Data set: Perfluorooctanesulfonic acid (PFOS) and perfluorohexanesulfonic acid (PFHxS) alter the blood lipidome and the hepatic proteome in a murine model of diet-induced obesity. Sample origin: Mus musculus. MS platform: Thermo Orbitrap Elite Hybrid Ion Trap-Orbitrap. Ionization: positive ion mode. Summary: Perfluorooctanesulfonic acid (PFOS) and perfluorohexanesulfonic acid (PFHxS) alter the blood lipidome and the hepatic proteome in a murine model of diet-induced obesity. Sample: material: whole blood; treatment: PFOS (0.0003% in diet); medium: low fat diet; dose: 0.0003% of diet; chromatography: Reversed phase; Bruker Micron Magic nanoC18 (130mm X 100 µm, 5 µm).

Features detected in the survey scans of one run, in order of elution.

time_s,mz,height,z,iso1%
1874,456.864,1.6e3,-,-
1874,436.879,1.5e3,-,-
1878,467.225,2.2e3,1,27
1878,381.152,7.3e2,-,-
1881,464.150,9.1e2,-,-
1881,547.058,7.6e2,-,-
1887,431.092,2.7e3,-,-
1888,445.277,1.2e3,-,-
1888,377.257,1.1e3,-,-
1888,557.162,9.7e2,-,-
1890,589.108,1.0e3,-,-
1891,414.061,1.5e4,1,23
1891,454.053,3.9e3,1,25
1891,432.072,2.2e3,1,27
1894,449.097,1.6e3,-,-
1896,600.115,9.6e2,-,-
1896,369.142,7.2e2,-,-
1898,523.140,9.0e2,-,-
1904,432.090,1.6e3,-,-
1904,534.191,7.3e2,-,-
1908,387.098,2.2e3,1,39
1908,471.306,1.7e3,-,-
1908,608.210,9.4e2,-,-
1910,601.189,3.5e3,1,26
1910,622.128,7.3e2,-,-
1911,552.272,9.9e2,-,-
1912,471.184,2.4e3,-,-
1912,493.030,1.3e3,-,-
1914,544.117,1.2e3,-,-
1914,691.156,7.9e2,-,-
1914,615.179,7.1e2,-,-
1918,430.888,2.0e4,1,8
1918,428.891,8.1e3,-,-
1918,434.882,6.7e3,-,-
1918,452.870,4.5e3,-,-
1918,454.867,3.9e3,-,-
1918,450.873,2.6e3,-,-
1918,456.864,1.6e3,-,-
1918,541.159,7.3e2,-,-
1919,371.204,8.1e2,-,-
1919,626.233,8.1e2,-,-
1921,377.257,1.4e3,-,-
1921,377.193,8.1e2,-,-
1921,375.078,7.9e2,-,-
1925,517.159,8.7e2,-,-
1925,372.319,7.8e2,-,-
1932,504.119,2.1e3,1,39
1932,357.188,9.5e2,-,-
1932,524.133,7.5e2,-,-
1934,664.198,1.7e3,1,54
1934,832.240,9.2e2,-,-
1935,447.346,9.9e2,-,-
1935,381.261,7.5e2,-,-
1935,625.236,7.3e2,-,-
1940,597.153,8.3e2,-,-
1940,584.275,7.1e2,-,-
1943,374.102,9.1e2,-,-
1943,609.206,7.1e2,-,-
1946,407.179,1.3e3,-,-
1952,760.219,1.7e3,1,53
1952,456.864,1.1e3,-,-
1952,702.439,9.0e2,-,-
1955,474.039,7.4e2,-,-
1955,507.066,7.3e2,-,-
1958,399.162,1.7e3,-,-
1959,689.158,1.9e3,1,52
1959,507.108,8.4e2,-,-
1959,637.093,7.4e2,-,-
1960,636.400,8.6e2,2,87
1960,724.954,7.5e2,-,-
1960,665.901,7.4e2,-,-
1960,536.334,7.2e2,-,-
1965,432.090,2.9e3,-,-
1965,479.124,1.4e3,-,-
1965,411.199,1.2e3,-,-
1966,679.399,8.4e2,-,-
1971,368.241,2.5e3,-,-
1971,637.126,7.5e2,-,-
1971,511.251,7.1e2,-,-
1973,374.244,6.5e3,1,19
1973,396.226,2.6e3,-,-
1973,441.209,2.2e3,-,-
1973,417.040,1.4e3,-,-
1976,410.230,8.2e2,-,-
1976,631.353,7.4e2,-,-
1979,455.313,1.1e3,-,-
1981,430.888,1.1e4,-,-
1981,432.885,8.3e3,1,14
1981,428.891,6.0e3,-,-
1981,452.870,3.8e3,-,-
1981,353.230,3.6e3,1,32
1981,454.867,3.1e3,-,-
1981,462.069,2.7e3,-,-
1981,664.197,2.4e3,1,46
1981,542.323,2.4e3,-,-
1981,361.139,1.3e3,-,-
1981,371.204,1.0e3,-,-
1982,440.088,8.1e3,1,25
1982,505.334,6.6e3,1,28
1982,373.220,2.5e3,-,-
